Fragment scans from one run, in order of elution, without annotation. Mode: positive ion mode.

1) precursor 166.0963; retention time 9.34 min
166.098; 1000
150.069; 28
149.080; 20
148.088; 47
125.070; 21
124.113; 25
124.087; 669
123.104; 30
123.086; 27
121.082; 51
107.056; 22
84.047; 22
83.058; 65

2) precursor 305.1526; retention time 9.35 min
303.129; 1000
251.113; 531
212.242; 813
167.109; 781
154.119; 656
113.134; 781

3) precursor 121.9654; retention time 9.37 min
122.096; 410
121.966; 1000

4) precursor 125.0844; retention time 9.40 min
125.085; 1000
107.059; 48
93.060; 46
83.061; 200

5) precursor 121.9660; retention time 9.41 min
122.096; 417
122.072; 229
121.966; 1000

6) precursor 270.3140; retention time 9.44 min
270.317; 1000
268.226; 92
228.079; 61
213.105; 86
174.053; 49
126.042; 107
85.096; 68

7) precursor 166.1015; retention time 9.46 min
166.098; 1000
150.108; 30
150.066; 53
148.086; 22
137.100; 34
126.099; 27
125.090; 45
124.086; 981
123.089; 28
97.077; 27
85.031; 21
83.056; 35

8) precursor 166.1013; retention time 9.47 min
166.098; 1000
149.081; 29
148.086; 25
125.090; 53
125.070; 39
124.122; 20
124.087; 911
123.098; 53
123.077; 32
110.058; 36
84.042; 42

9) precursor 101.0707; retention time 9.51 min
101.071; 1000
100.303; 29
100.075; 152

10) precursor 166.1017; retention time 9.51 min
166.098; 1000
149.093; 43
148.089; 84
125.070; 53
124.087; 475
123.089; 22
96.081; 22
85.034; 15
84.063; 15
83.058; 20

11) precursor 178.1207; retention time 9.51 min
178.123; 1000
163.047; 97
135.111; 68
134.061; 97
123.117; 55
120.042; 97
119.049; 255

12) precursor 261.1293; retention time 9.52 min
261.132; 1000
245.153; 56
221.151; 56
201.117; 72
189.091; 36
164.080; 54
163.095; 45

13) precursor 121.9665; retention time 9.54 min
121.965; 1000
105.069; 48
103.954; 51
79.048; 98

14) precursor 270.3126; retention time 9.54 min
270.314; 1000
231.141; 70
230.136; 90
217.190; 54
187.063; 45
177.115; 65
156.016; 52
97.065; 56
85.100; 61

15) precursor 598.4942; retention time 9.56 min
596.388; 55
579.597; 52
578.576; 238
577.574; 1000
576.566; 51
560.565; 45
559.564; 82
255.253; 117
254.249; 213
238.243; 123
237.242; 686
236.238; 891
225.242; 52
224.237; 90

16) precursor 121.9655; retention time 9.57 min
121.966; 1000
98.950; 88

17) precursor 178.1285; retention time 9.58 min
176.113; 312
165.981; 344
159.088; 375
137.078; 328
136.101; 344
135.103; 281
119.052; 1000
95.060; 312

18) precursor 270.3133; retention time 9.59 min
270.315; 1000
234.067; 31
230.141; 98
193.200; 33
189.110; 42
162.045; 36
149.078; 58
95.087; 40

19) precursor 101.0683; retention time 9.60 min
101.110; 81
101.071; 1000
100.076; 333
100.058; 51

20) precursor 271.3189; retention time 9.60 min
271.320; 1000
254.248; 91
244.147; 143
242.210; 114
230.123; 137
214.115; 120
202.136; 114
146.071; 160
106.020; 149
85.100; 200

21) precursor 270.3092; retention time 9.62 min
230.099; 571
227.259; 457
214.168; 628
192.083; 886
188.090; 914
184.071; 1000
139.145; 628
124.090; 657
85.102; 971

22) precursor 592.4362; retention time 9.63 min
592.433; 1000
589.582; 125
589.545; 101
589.392; 168
576.573; 909
479.430; 73
311.319; 82
310.308; 91
280.133; 93
264.262; 108
254.250; 172
236.238; 847
224.243; 131
166.092; 149

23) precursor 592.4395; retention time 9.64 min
592.437; 1000
590.414; 149
590.354; 65
589.429; 83
589.380; 103
577.583; 143
576.570; 572
327.331; 66
254.248; 98
237.245; 63
236.238; 355
236.206; 78
224.244; 96
165.093; 143

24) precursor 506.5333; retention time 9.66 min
506.531; 1000
504.530; 154
504.284; 174
503.523; 243
503.282; 380
339.154; 100
294.313; 78
268.303; 196
268.268; 72
226.250; 67
159.112; 67
101.907; 83
99.118; 63
97.106; 74

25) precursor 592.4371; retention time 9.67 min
592.436; 1000
590.503; 50
590.402; 77
589.561; 81
589.447; 54
589.399; 97
589.360; 116
576.564; 166
326.142; 114
310.304; 56
264.272; 81
236.236; 187
190.081; 52
165.091; 56

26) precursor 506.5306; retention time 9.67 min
506.534; 1000
504.521; 157
504.286; 316
503.537; 132
503.282; 187
454.987; 85
300.274; 90
268.298; 244
268.257; 174
256.269; 80
240.271; 109
239.236; 112
187.113; 90
165.094; 127

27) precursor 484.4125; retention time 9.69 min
484.414; 490
482.517; 309
482.439; 30
481.518; 1000
481.452; 27
481.253; 41
480.512; 44
465.366; 24
314.686; 22
228.235; 37
219.128; 30
218.118; 97

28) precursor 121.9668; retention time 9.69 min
121.966; 1000
103.956; 124
95.058; 124

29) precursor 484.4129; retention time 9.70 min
484.415; 839
482.518; 244
482.251; 54
481.518; 1000
481.407; 35
481.256; 29
436.486; 30
284.321; 30
257.262; 86
220.124; 45
219.123; 108
218.119; 234
150.098; 33
149.064; 27

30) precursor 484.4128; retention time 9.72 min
484.414; 1000
482.523; 235
482.452; 24
482.397; 29
482.296; 28
482.262; 32
481.518; 688
481.462; 35
471.381; 28
272.339; 24
220.127; 34
219.128; 72
218.119; 225
204.100; 42

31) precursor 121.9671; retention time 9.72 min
121.966; 1000
98.949; 62

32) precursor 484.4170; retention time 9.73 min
484.418; 1000
482.518; 103
482.468; 69
481.516; 398
465.391; 41
444.793; 33
441.035; 48
429.704; 46
345.250; 43
302.147; 33
286.296; 47
219.122; 99
218.117; 299
87.044; 39

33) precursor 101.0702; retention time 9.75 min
101.071; 1000
97.055; 67

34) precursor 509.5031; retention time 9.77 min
509.508; 1000
507.530; 254
507.366; 162
506.533; 624
310.318; 165
299.306; 141
283.277; 171
282.280; 761
268.268; 226
254.246; 428
246.134; 110
231.901; 104
226.246; 119
226.220; 138

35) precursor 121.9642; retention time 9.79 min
121.965; 1000
105.070; 62

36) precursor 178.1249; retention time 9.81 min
178.125; 1000
136.096; 72
119.047; 46
91.059; 81

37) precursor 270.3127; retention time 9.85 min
270.316; 1000
254.285; 54
231.131; 106
230.254; 90
230.133; 71
226.250; 76
186.994; 71
111.118; 47
86.977; 90

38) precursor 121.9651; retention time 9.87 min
121.965; 1000
83.058; 46

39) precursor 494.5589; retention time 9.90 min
492.508; 987
492.451; 756
468.952; 385
454.338; 641
454.299; 410
453.322; 1000
427.104; 359
388.941; 397
243.291; 359
187.040; 346
165.088; 397
121.067; 449
99.115; 372
98.983; 346

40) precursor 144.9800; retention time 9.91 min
144.982; 219
131.961; 201
121.966; 1000

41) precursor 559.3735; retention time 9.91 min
559.381; 1000
557.412; 101
556.536; 115
556.382; 182
553.172; 133
516.349; 119
311.291; 119
210.991; 115
168.090; 98
165.089; 185
163.003; 122
125.089; 122
99.119; 105
98.986; 91

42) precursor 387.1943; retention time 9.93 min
385.268; 1000
372.221; 329
342.198; 293
341.196; 610
321.221; 280
282.143; 268
257.051; 390
250.967; 402
229.074; 268
217.057; 573
195.064; 280
165.066; 195
137.097; 329

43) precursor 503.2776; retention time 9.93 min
503.279; 1000
501.516; 141
501.389; 189
501.344; 118
501.270; 104
499.157; 121
457.280; 155
444.345; 88
358.188; 84
268.296; 101
260.238; 111
233.033; 91
165.085; 104
131.066; 88

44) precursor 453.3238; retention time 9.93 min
450.742; 99
435.364; 83
345.180; 83
335.014; 103
188.040; 221
187.036; 1000
173.133; 91
161.017; 83
160.111; 75
159.080; 103
128.105; 138
91.123; 111
82.944; 107
80.951; 103

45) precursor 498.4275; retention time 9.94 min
498.429; 557
496.573; 174
495.568; 1000
495.330; 72
494.041; 64
457.334; 89
266.184; 87
232.826; 53
232.134; 146
199.168; 64
187.036; 104
149.062; 76
135.076; 76
116.993; 59

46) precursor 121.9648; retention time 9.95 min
121.966; 1000
108.946; 103
98.949; 53

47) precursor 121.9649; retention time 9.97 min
121.966; 1000
118.084; 38
94.064; 40

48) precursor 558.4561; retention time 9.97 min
558.450; 1000
556.535; 174
556.402; 211
556.358; 290
521.502; 168
515.317; 221
428.361; 184
278.100; 179
205.123; 147
156.088; 179
144.099; 153
138.097; 200
137.098; 168
131.087; 158

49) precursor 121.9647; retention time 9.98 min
121.966; 1000
119.991; 43
94.075; 25
83.060; 25

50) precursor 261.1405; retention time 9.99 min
259.279; 800
259.185; 1000
193.074; 1000
152.103; 640

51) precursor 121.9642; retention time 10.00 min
121.965; 1000
118.941; 45
107.074; 34
98.951; 30

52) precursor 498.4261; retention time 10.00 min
498.431; 1000
496.566; 242
496.489; 93
495.573; 562
495.295; 61
457.342; 129
429.358; 65
402.174; 83
233.140; 137
232.132; 333
216.098; 58
192.038; 85
189.065; 71
165.093; 129

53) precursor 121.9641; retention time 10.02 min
121.966; 1000
80.940; 46

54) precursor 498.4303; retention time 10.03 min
498.433; 1000
496.584; 123
495.570; 892
495.504; 59
495.469; 80
495.307; 70
481.375; 65
458.333; 49
457.345; 126
233.144; 136
232.130; 132
190.075; 47
165.090; 82
87.042; 52

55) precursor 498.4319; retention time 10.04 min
498.432; 1000
496.578; 130
496.392; 69
495.573; 552
495.305; 71
454.323; 66
234.148; 53
233.138; 37
232.133; 215
189.002; 37
166.087; 46
165.098; 111
101.023; 51
87.041; 53

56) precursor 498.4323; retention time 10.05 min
498.430; 1000
496.573; 78
496.504; 41
496.454; 40
496.421; 37
496.336; 41
495.570; 369
457.282; 30
371.767; 31
233.139; 133
232.133; 218
191.090; 41
190.084; 69
165.091; 30

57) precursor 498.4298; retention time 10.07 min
498.431; 1000
496.574; 65
495.569; 368
495.409; 21
495.339; 34
234.141; 21
233.139; 95
232.133; 142
203.125; 23
192.095; 21
190.086; 53
165.091; 24
101.069; 24
87.044; 21

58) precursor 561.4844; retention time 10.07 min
561.483; 951
559.553; 288
559.524; 274
559.463; 284
559.383; 1000
559.104; 126
558.501; 204
558.448; 821
276.044; 123
246.154; 112
236.091; 151
218.118; 119
197.138; 130
133.108; 133

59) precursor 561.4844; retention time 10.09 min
561.478; 1000
559.518; 212
559.446; 171
559.386; 712
558.453; 514
434.997; 79
428.499; 82
426.401; 87
311.320; 84
281.298; 109
280.157; 79
265.255; 101
226.945; 76
125.084; 79

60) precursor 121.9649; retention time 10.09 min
121.967; 1000
85.963; 39
82.065; 57

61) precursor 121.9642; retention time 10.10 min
121.968; 1000
108.941; 57

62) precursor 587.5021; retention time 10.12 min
587.504; 1000
585.477; 287
584.780; 64
583.893; 60
519.366; 60
511.450; 72
333.271; 87
322.947; 78
276.221; 52
268.265; 56
264.272; 56
245.114; 50
177.111; 50
118.087; 50

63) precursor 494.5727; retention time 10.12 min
494.566; 1000
492.548; 31
492.506; 22
491.518; 33
454.348; 26
453.328; 66
400.330; 25
327.336; 23
321.796; 24
244.136; 30
233.141; 47
232.132; 248
190.088; 54
147.014; 25

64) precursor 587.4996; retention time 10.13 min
587.505; 1000
585.480; 283
585.413; 57
584.408; 62
571.471; 40
557.515; 56
553.158; 50
333.276; 44
310.317; 59
262.230; 44
250.257; 41
161.057; 40
125.059; 48
87.044; 45

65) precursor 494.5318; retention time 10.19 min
492.548; 603
492.508; 540
478.486; 524
454.351; 666
453.317; 492
437.293; 492
256.264; 540
242.261; 492
233.129; 508
232.134; 841
230.121; 857
187.033; 1000
170.117; 476
101.070; 460

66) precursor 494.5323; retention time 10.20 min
492.548; 356
491.514; 349
489.882; 181
454.329; 517
453.331; 503
372.983; 188
267.158; 275
257.220; 201
256.270; 309
233.140; 255
232.133; 1000
187.035; 590
177.080; 188
90.976; 188

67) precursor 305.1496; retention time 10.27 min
303.137; 546
303.085; 455
293.074; 400
212.243; 1000
174.102; 436
91.053; 436

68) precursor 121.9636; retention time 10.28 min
121.965; 1000
103.956; 35

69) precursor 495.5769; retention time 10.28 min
495.570; 1000
493.534; 48
493.221; 82
492.517; 79
492.456; 50
454.346; 44
453.335; 145
253.112; 50
233.139; 136
232.133; 405
190.123; 50
188.149; 59
148.077; 52
111.116; 48

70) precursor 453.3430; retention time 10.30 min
453.338; 1000
451.409; 52
451.234; 33
417.407; 37
391.212; 35
391.176; 70
334.137; 81
268.286; 41
267.269; 41
251.129; 61
195.064; 37
188.035; 35
187.037; 625
97.102; 37

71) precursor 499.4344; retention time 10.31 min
499.439; 1000
497.295; 142
496.573; 298
398.370; 81
334.038; 89
291.277; 76
264.309; 115
234.153; 92
233.144; 120
232.133; 654
205.105; 86
165.089; 160
149.061; 84
124.087; 92

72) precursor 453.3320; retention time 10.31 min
453.336; 1000
451.299; 49
451.231; 102
450.201; 62
436.364; 67
407.340; 62
383.981; 59
364.130; 67
348.836; 73
235.093; 59
187.036; 649
151.097; 78

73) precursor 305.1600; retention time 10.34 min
305.158; 1000
303.140; 43
283.042; 45
261.112; 35
222.067; 70
213.238; 35
212.233; 78
183.100; 89
174.017; 47
168.025; 50
155.066; 52
135.068; 41
113.062; 56
91.054; 45

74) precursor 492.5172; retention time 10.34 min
492.521; 693
490.521; 474
489.515; 1000
475.381; 104
473.506; 127
454.348; 120
453.337; 275
437.242; 108
326.813; 112
311.287; 131
305.043; 100
175.144; 104
165.101; 127
143.180; 112

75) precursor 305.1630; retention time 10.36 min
303.298; 545
212.235; 841
211.937; 773
168.034; 523
113.065; 500
91.052; 1000

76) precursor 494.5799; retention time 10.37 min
492.551; 483
492.506; 1000
492.472; 342
492.321; 228
491.543; 237
453.335; 667
441.795; 228
407.238; 228
393.198; 290
258.017; 307
232.114; 298
187.035; 237
123.040; 219
87.046; 281

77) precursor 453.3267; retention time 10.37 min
451.212; 109
450.474; 54
433.160; 64
364.153; 51
317.135; 80
272.206; 64
264.149; 67
263.800; 58
212.120; 106
205.044; 74
188.044; 369
187.037; 1000
89.058; 96

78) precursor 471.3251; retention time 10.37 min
471.328; 1000
468.558; 101
468.542; 83
467.502; 78
454.337; 43
425.388; 53
254.292; 53
187.026; 53
179.157; 73
173.143; 68
151.114; 48
138.133; 71
90.977; 60

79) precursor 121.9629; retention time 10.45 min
121.965; 1000
98.949; 20

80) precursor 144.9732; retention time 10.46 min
131.961; 219
123.964; 26
121.966; 1000

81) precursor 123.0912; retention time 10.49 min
123.091; 1000
83.063; 154

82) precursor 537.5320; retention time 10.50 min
537.539; 220
516.543; 86
472.567; 41
313.805; 38
303.280; 35
299.307; 135
283.285; 157
282.278; 1000
281.298; 48
279.282; 48
276.102; 44
256.272; 38
135.122; 37
132.074; 35

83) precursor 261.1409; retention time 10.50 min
177.094; 733
172.109; 833
145.070; 633
90.976; 1000

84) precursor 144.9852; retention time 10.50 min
144.981; 245
131.961; 198
121.966; 1000

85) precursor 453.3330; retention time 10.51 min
453.336; 1000
451.207; 55
450.462; 72
450.417; 45
383.854; 39
319.202; 31
228.072; 55
217.014; 64
188.041; 31
187.036; 527
161.136; 50
157.122; 31
110.096; 80
80.948; 39

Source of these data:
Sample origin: Homo sapiens
MS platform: maXis
Study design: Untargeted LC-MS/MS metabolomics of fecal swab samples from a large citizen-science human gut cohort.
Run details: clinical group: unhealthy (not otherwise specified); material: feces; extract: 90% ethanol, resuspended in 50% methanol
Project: AmericanGut3K dataset
